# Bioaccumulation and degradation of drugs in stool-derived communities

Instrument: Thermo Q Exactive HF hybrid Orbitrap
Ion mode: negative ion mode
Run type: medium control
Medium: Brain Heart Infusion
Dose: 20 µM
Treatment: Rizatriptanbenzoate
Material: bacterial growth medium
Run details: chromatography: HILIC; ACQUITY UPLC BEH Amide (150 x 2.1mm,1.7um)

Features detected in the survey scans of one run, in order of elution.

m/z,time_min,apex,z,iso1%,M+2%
136.909,0.37,1.9e5,-,-,-
386.842,0.37,1.4e5,-,-,-
182.896,0.37,1.4e5,-,-,-
180.973,0.37,1.4e5,-,-,-
233.154,0.37,4.9e5,1,15,-
220.147,0.37,3.8e5,-,-,-
180.030,0.37,3.7e5,-,-,-
583.387,0.38,1.6e5,-,-,-
603.378,0.38,1.5e5,-,-,-
567.392,0.39,6.2e5,1,39,-
365.216,0.39,5.4e5,1,28,-
239.129,0.39,4.5e5,-,-,-
381.211,0.39,3.3e5,-,-,-
547.017,0.39,6.9e5,-,-,-
549.015,0.39,3.3e5,-,-,-
545.019,0.39,3.2e5,-,-,-
502.224,0.39,1.4e5,-,-,-
403.307,0.40,1.3e6,1,24,-
102.948,0.40,6.8e5,-,-,-
365.247,0.40,4.6e5,-,-,-
104.034,0.40,3.8e5,-,-,-
119.034,0.40,3.3e5,-,-,-
141.045,0.40,3.1e5,-,-,-
695.566,0.40,2.8e5,-,-,-
96.959,0.40,2.3e5,-,-,-
133.050,0.40,1.9e5,-,-,-
367.244,0.40,1.5e5,-,-,-
375.276,0.41,1.5e6,1,18,-
118.050,0.41,6.7e5,-,-,-
194.118,0.41,6.3e5,-,-,-
309.171,0.41,4.7e5,-,-,-
196.007,0.41,3.4e5,-,-,-
186.056,0.41,2.7e5,-,-,-
470.198,0.41,2.4e5,-,-,-
128.959,0.41,1.9e5,-,-,-
323.014,0.41,1.8e5,-,-,-
141.001,0.42,1.3e6,-,-,-
180.066,0.42,1.1e6,-,-,-
293.176,0.42,9.1e5,-,-,-
214.087,0.42,8.3e5,-,-,-
198.150,0.42,6.6e5,-,-,-
276.124,0.42,6.4e5,-,-,-
228.103,0.42,6.2e5,-,-,-
367.231,0.42,3.7e5,-,-,-
253.145,0.42,2.4e5,-,-,-
305.023,0.42,2.2e5,-,-,-
206.082,0.42,2.2e5,-,-,-
287.033,0.42,1.9e5,-,-,-
319.039,0.42,1.7e5,-,-,-
150.055,0.42,1.4e6,1,10,-
204.066,0.42,1.3e6,-,-,-
164.035,0.42,1.3e6,-,-,-
149.024,0.42,1.2e6,-,-,-
172.040,0.42,1.2e6,-,-,-
277.184,0.42,9.6e5,1,14,-
123.008,0.42,9.6e5,-,-,-
459.281,0.42,8.3e5,-,-,-
181.050,0.42,7.9e5,-,-,-
223.020,0.42,7.8e5,-,-,-
209.004,0.42,7.6e5,-,-,-
176.998,0.42,7.1e5,-,-,-
299.161,0.42,6.8e5,-,-,-
313.177,0.42,6.7e5,-,-,-
214.108,0.42,6.7e5,-,-,-
241.010,0.42,6.4e5,-,-,-
184.134,0.42,5.9e5,-,-,-
135.044,0.42,5.2e5,-,-,-
228.160,0.42,5.1e5,-,-,-
273.017,0.42,4.6e5,-,-,-
92.995,0.42,4.6e5,-,-,-
255.026,0.42,4.4e5,-,-,-
205.029,0.42,4.0e5,-,-,-
109.029,0.42,4.0e5,-,-,-
214.145,0.42,3.6e5,-,-,-
173.093,0.42,3.1e5,-,-,-
341.208,0.42,3.0e5,-,-,-
226.995,0.42,2.6e5,-,-,-
219.008,0.42,2.6e5,-,-,-
173.023,0.42,2.6e5,-,-,-
237.035,0.42,2.5e5,-,-,-
239.015,0.42,2.4e5,-,-,-
141.016,0.42,2.4e5,-,-,-
315.028,0.42,2.3e5,-,-,-
221.024,0.42,2.2e5,-,-,-
283.021,0.42,2.1e5,-,-,-
251.015,0.42,2.1e5,-,-,-
171.007,0.42,2.0e5,-,-,-
311.169,0.42,2.0e5,-,-,-
188.071,0.42,2.0e5,-,-,-
301.012,0.42,2.0e5,-,-,-
271.021,0.42,1.9e5,-,-,-
269.006,0.42,1.9e5,-,-,-
483.103,0.42,1.9e5,-,-,-
333.018,0.42,1.8e5,-,-,-
193.098,0.42,1.7e5,-,-,-
313.032,0.42,1.7e5,-,-,-
349.013,0.42,1.7e5,-,-,-
257.005,0.42,1.6e5,-,-,-
319.003,0.42,1.6e5,-,-,-
269.140,0.42,1.5e5,-,-,-
267.010,0.42,1.5e5,-,-,-
224.999,0.42,1.5e5,-,-,-
297.037,0.42,1.5e5,-,-,-
365.025,0.42,1.5e5,-,-,-
281.025,0.42,1.5e5,-,-,-
253.030,0.42,1.5e5,-,-,-
268.130,0.42,1.4e5,-,-,-
175.002,0.42,1.4e5,-,-,-
271.002,0.42,1.4e5,-,-,-
265.031,0.42,1.3e5,-,-,-
160.040,0.42,1.3e5,-,-,-
237.124,0.42,1.3e5,-,-,-
202.051,0.42,1.3e5,-,-,-
229.098,0.43,1.5e6,1,15,-
144.991,0.43,1.1e6,-,-,-
217.018,0.43,1.0e6,-,-,-
235.926,0.43,1.0e6,-,-,-
79.956,0.43,9.8e5,-,-,-
153.022,0.43,9.1e5,-,-,-
186.040,0.43,8.6e5,-,-,-
174.056,0.43,8.3e5,-,-,-
249.153,0.43,7.7e5,-,-,-
226.018,0.43,7.6e5,-,-,-
428.186,0.43,7.6e5,1,21,-
135.970,0.43,7.5e5,-,-,-
291.200,0.43,6.9e5,1,20,-
172.991,0.43,6.4e5,-,-,-
224.935,0.43,6.4e5,-,-,-
201.022,0.43,6.0e5,-,-,-
153.019,0.43,6.0e5,-,-,-
215.038,0.43,6.0e5,-,-,-
249.985,0.43,5.9e5,-,-,-
190.897,0.43,5.3e5,-,-,-
128.996,0.43,5.2e5,-,-,-
230.013,0.43,4.5e5,-,-,-
354.240,0.43,4.3e5,-,-,-
305.216,0.43,4.1e5,-,-,-
230.946,0.43,4.1e5,-,-,-
159.924,0.43,3.8e5,-,-,-
329.234,0.43,3.8e5,-,-,-
299.919,0.43,3.6e5,-,-,-
266.964,0.43,3.6e5,-,-,-
239.997,0.43,3.4e5,-,-,-
188.002,0.43,2.7e5,-,-,-
207.008,0.43,2.6e5,-,-,-
293.049,0.43,2.4e5,-,-,-
236.999,0.43,2.2e5,-,-,-
309.044,0.43,1.9e5,-,-,-
191.932,0.43,1.9e5,-,-,-
331.022,0.43,1.9e5,-,-,-
299.016,0.43,1.8e5,-,-,-
259.192,0.43,1.7e5,-,-,-
325.185,0.43,1.7e5,-,-,-
319.231,0.43,1.5e5,-,-,-
204.993,0.43,1.5e5,-,-,-
233.012,0.43,1.4e5,-,-,-
235.003,0.43,1.4e5,-,-,-
363.029,0.43,1.4e5,-,-,-
176.071,0.43,1.3e5,-,-,-
345.038,0.43,1.3e5,-,-,-
183.848,0.44,1.0e6,-,-,-
185.845,0.44,6.1e5,-,-,-
210.867,0.44,5.2e5,-,-,-
336.859,0.44,4.6e5,-,-,-
165.019,0.44,3.0e5,-,-,-
212.002,0.44,2.8e5,-,-,-
252.948,0.44,2.6e5,-,-,-
129.038,0.44,2.0e5,-,-,-
189.931,0.44,1.8e5,-,-,-
247.120,0.44,1.5e5,-,-,-
142.995,0.44,1.4e5,-,-,-
128.948,0.44,1.1e6,-,-,-
213.070,0.44,9.5e5,-,-,-
175.061,0.44,6.1e5,-,-,-
167.046,0.44,2.6e5,-,-,-
173.926,0.44,2.1e5,-,-,-
119.975,0.44,1.9e5,-,-,-
268.109,0.44,1.4e5,-,-,-
164.836,0.45,6.9e5,-,-,-
130.943,0.45,4.0e5,-,-,-
151.051,0.45,3.5e5,-,-,-
256.131,0.45,2.5e5,-,-,-
214.880,0.45,2.4e5,-,-,-
139.006,0.45,2.0e5,-,-,-
257.819,0.45,1.9e5,-,-,-
277.062,0.45,1.7e5,-,-,-
141.867,0.45,1.6e5,-,-,-
221.903,0.45,1.5e5,-,-,-
292.107,0.45,1.3e5,-,-,-
339.838,0.45,1.3e5,-,-,-
94.994,0.46,1.4e6,-,-,-
187.861,0.46,1.3e6,-,-,-
242.013,0.46,7.7e5,-,-,-
189.858,0.46,7.6e5,-,-,-
129.019,0.46,4.7e5,-,-,-
180.899,0.46,4.2e5,-,-,-
166.087,0.46,3.9e5,-,-,-
146.965,0.46,3.4e5,-,-,-
170.870,0.46,2.4e5,-,-,-
128.959,0.46,2.2e5,-,-,-
248.922,0.46,1.8e5,-,-,-
159.011,0.46,1.7e5,-,-,-
102.956,0.46,1.6e5,-,-,-
191.855,0.46,1.4e5,-,-,-
129.975,0.46,1.3e5,-,-,-
363.876,0.46,1.3e5,-,-,-
387.115,0.47,4.7e5,-,-,-
115.003,0.47,4.3e5,-,-,-
179.056,0.47,3.8e5,-,-,-
167.931,0.47,3.2e5,-,-,-
225.061,0.47,3.0e5,-,-,-
421.187,0.47,3.0e5,-,-,-
148.043,0.47,3.0e5,-,-,-
134.864,0.47,2.3e5,-,-,-
204.028,0.47,1.9e5,-,-,-
249.958,0.47,1.9e5,-,-,-
82.967,0.47,1.7e5,-,-,-
377.086,0.47,1.5e5,-,-,-
276.018,0.47,1.5e5,-,-,-
233.930,0.47,1.5e5,-,-,-
294.085,0.47,1.5e5,-,-,-
172.867,0.47,1.5e5,-,-,-
261.078,0.47,1.4e5,-,-,-
386.106,0.47,1.4e5,-,-,-
214.087,0.47,1.5e6,-,-,-
231.089,0.47,1.4e6,1,14,-
255.129,0.47,1.3e6,-,-,-
136.040,0.47,1.2e6,-,-,-
116.928,0.47,1.0e6,-,-,-
189.017,0.47,5.7e5,-,-,-
222.113,0.47,5.5e5,-,-,-
266.960,0.47,5.5e5,-,-,-
215.033,0.47,4.8e5,-,-,-
198.150,0.47,3.6e5,-,-,-
132.867,0.47,3.4e5,-,-,-
256.192,0.47,3.2e5,-,-,-
140.985,0.47,3.2e5,-,-,-
229.937,0.47,2.9e5,-,-,-
240.911,0.47,2.8e5,-,-,-
187.097,0.47,2.1e5,-,-,-
210.113,0.47,1.7e5,-,-,-
217.030,0.47,1.6e5,-,-,-
291.106,0.47,1.6e5,-,-,-
240.124,0.47,1.6e5,-,-,-
99.044,0.47,1.5e5,-,-,-
318.124,0.47,1.3e5,-,-,-
208.098,0.48,1.5e6,-,-,-
172.080,0.48,1.1e6,-,-,-
173.081,0.48,1.1e6,-,-,-
184.134,0.48,1.1e6,-,-,-
189.040,0.48,6.9e5,-,-,-
214.072,0.48,3.9e5,-,-,-
152.071,0.48,3.5e5,-,-,-
198.059,0.48,3.2e5,-,-,-
194.045,0.48,2.4e5,-,-,-
274.109,0.48,1.9e5,-,-,-
171.066,0.48,1.8e5,-,-,-
159.102,0.49,1.2e6,1,12,-
138.055,0.49,1.2e6,-,-,-
313.177,0.49,9.0e5,1,16,-
276.124,0.49,8.7e5,-,-,-
112.040,0.49,4.5e5,-,-,-
262.109,0.49,4.0e5,-,-,-
194.082,0.49,3.9e5,-,-,-
170.118,0.49,3.4e5,-,-,-
158.064,0.49,3.3e5,-,-,-
256.098,0.49,2.8e5,-,-,-
284.114,0.49,1.6e5,-,-,-
352.224,0.49,1.3e5,-,-,-
306.036,0.49,1.3e5,-,-,-
226.108,0.49,8.0e5,1,16,-
115.039,0.49,6.3e5,-,-,-
260.096,0.49,5.4e5,-,-,-
325.966,0.49,3.9e5,-,-,-
182.118,0.49,3.8e5,-,-,-
154.050,0.49,2.8e5,-,-,-
206.064,0.49,2.6e5,-,-,-
258.052,0.49,2.5e5,-,-,-
500.262,0.49,2.5e5,-,-,-
325.177,0.49,2.3e5,-,-,-
285.071,0.49,2.3e5,-,-,-
169.050,0.49,2.0e5,-,-,-
380.157,0.49,2.0e5,-,-,-
327.963,0.49,2.0e5,-,-,-
201.090,0.49,1.6e5,-,-,-
369.167,0.49,1.5e5,-,-,-
239.140,0.50,1.3e6,1,10,-
214.145,0.50,1.1e6,-,-,-
268.080,0.50,9.6e5,-,-,-
401.193,0.50,8.1e5,1,20,-
341.021,0.50,6.2e5,-,-,-
300.018,0.50,4.5e5,-,-,-
283.076,0.50,4.5e5,-,-,-
128.107,0.50,4.3e5,-,-,-
130.032,0.50,3.3e5,-,-,-
387.178,0.50,3.2e5,-,-,-
423.176,0.50,2.6e5,-,-,-
168.102,0.50,2.5e5,-,-,-
332.135,0.50,2.5e5,-,-,-
237.124,0.50,1.9e5,-,-,-
157.087,0.50,1.8e5,-,-,-
295.015,0.50,1.8e5,-,-,-
413.155,0.50,1.6e5,-,-,-
139.039,0.50,1.5e5,-,-,-
211.108,0.50,1.3e5,-,-,-
266.140,0.50,1.3e5,-,-,-
262.145,0.51,7.9e5,1,19,-
212.093,0.51,6.0e5,-,-,-
248.093,0.51,2.7e5,-,-,-
242.082,0.51,2.1e5,-,-,-
216.088,0.51,2.1e5,-,-,-
125.060,0.51,1.7e5,-,-,-
98.024,0.51,1.5e6,-,-,-
401.230,0.51,7.9e5,-,-,-
153.022,0.51,6.0e5,-,-,-
145.086,0.51,5.3e5,-,-,-
138.027,0.51,3.4e5,-,-,-
314.122,0.51,3.1e5,-,-,-
269.060,0.51,2.8e5,-,-,-
248.129,0.51,2.7e5,-,-,-
239.997,0.51,2.5e5,-,-,-
268.117,0.51,2.3e5,-,-,-
435.214,0.51,2.1e5,-,-,-
347.161,0.51,1.8e5,-,-,-
179.001,0.51,1.7e5,-,-,-
236.105,0.51,1.4e5,-,-,-
152.996,0.51,1.4e5,-,-,-
99.925,0.51,1.3e5,-,-,-
172.061,0.52,1.1e6,-,-,-
162.055,0.52,9.6e5,-,-,-
285.146,0.52,9.1e5,-,-,-
197.045,0.52,8.3e5,-,-,-
225.124,0.52,7.9e5,1,13,-
190.087,0.52,7.8e5,1,13,-
343.049,0.52,7.5e5,-,-,-
244.098,0.52,4.8e5,-,-,-
387.214,0.52,3.7e5,-,-,-
194.996,0.52,3.4e5,-,-,-
256.119,0.52,2.1e5,-,-,-
331.133,0.52,2.0e5,-,-,-
201.113,0.52,1.7e5,-,-,-
341.135,0.52,1.6e5,-,-,-
333.146,0.52,1.6e5,-,-,-
255.135,0.52,1.5e5,-,-,-
196.098,0.52,1.4e5,-,-,-
179.071,0.52,1.4e5,-,-,-
114.092,0.52,1.4e5,-,-,-
170.045,0.52,1.4e5,-,-,-
317.007,0.52,1.3e5,-,-,-
255.171,0.53,5.2e5,-,-,-
157.050,0.53,4.9e5,-,-,-
163.040,0.53,4.9e5,-,-,-
199.058,0.53,4.2e5,-,-,-
259.192,0.53,3.5e5,-,-,-
178.050,0.53,3.3e5,-,-,-
370.068,0.53,2.9e5,-,-,-
391.034,0.53,2.6e5,-,-,-
143.034,0.53,2.6e5,-,-,-
269.187,0.53,2.2e5,-,-,-
213.994,0.53,2.1e5,-,-,-
231.160,0.53,2.1e5,-,-,-
181.061,0.53,1.9e5,-,-,-
214.050,0.53,1.5e5,-,-,-
319.039,0.53,1.3e5,-,-,-
187.097,0.54,1.4e6,-,-,-
128.948,0.54,9.1e5,-,-,-
354.240,0.54,7.5e5,1,16,-
139.003,0.54,6.7e5,-,-,-
177.040,0.54,4.4e5,-,-,-
93.034,0.54,4.1e5,-,-,-
253.003,0.54,2.9e5,-,-,-
157.067,0.54,2.0e5,-,-,-
199.097,0.54,2.0e5,-,-,-
388.224,0.54,2.0e5,-,-,-
272.114,0.54,1.6e5,-,-,-
281.026,0.54,1.6e5,-,-,-
302.140,0.54,1.4e5,-,-,-
129.018,0.54,1.0e6,-,-,-
110.024,0.54,5.3e5,-,-,-
152.035,0.54,4.2e5,-,-,-
283.130,0.54,4.0e5,-,-,-
512.148,0.54,3.8e5,-,-,-
299.919,0.54,3.0e5,-,-,-
269.114,0.54,2.8e5,-,-,-
253.119,0.54,2.8e5,-,-,-
143.090,0.54,2.7e5,-,-,-
396.214,0.54,2.6e5,-,-,-
232.101,0.54,2.5e5,-,-,-
272.000,0.54,2.4e5,-,-,-
203.129,0.54,2.4e5,-,-,-
292.119,0.54,2.3e5,-,-,-
254.103,0.54,2.3e5,-,-,-
297.146,0.54,2.3e5,-,-,-
267.135,0.54,2.0e5,-,-,-
242.103,0.54,1.7e5,-,-,-
223.109,0.54,1.7e5,-,-,-
182.045,0.54,1.6e5,-,-,-
341.208,0.54,1.3e5,-,-,-
153.066,0.55,1.5e6,1,8,-
238.108,0.55,1.4e6,1,12,-
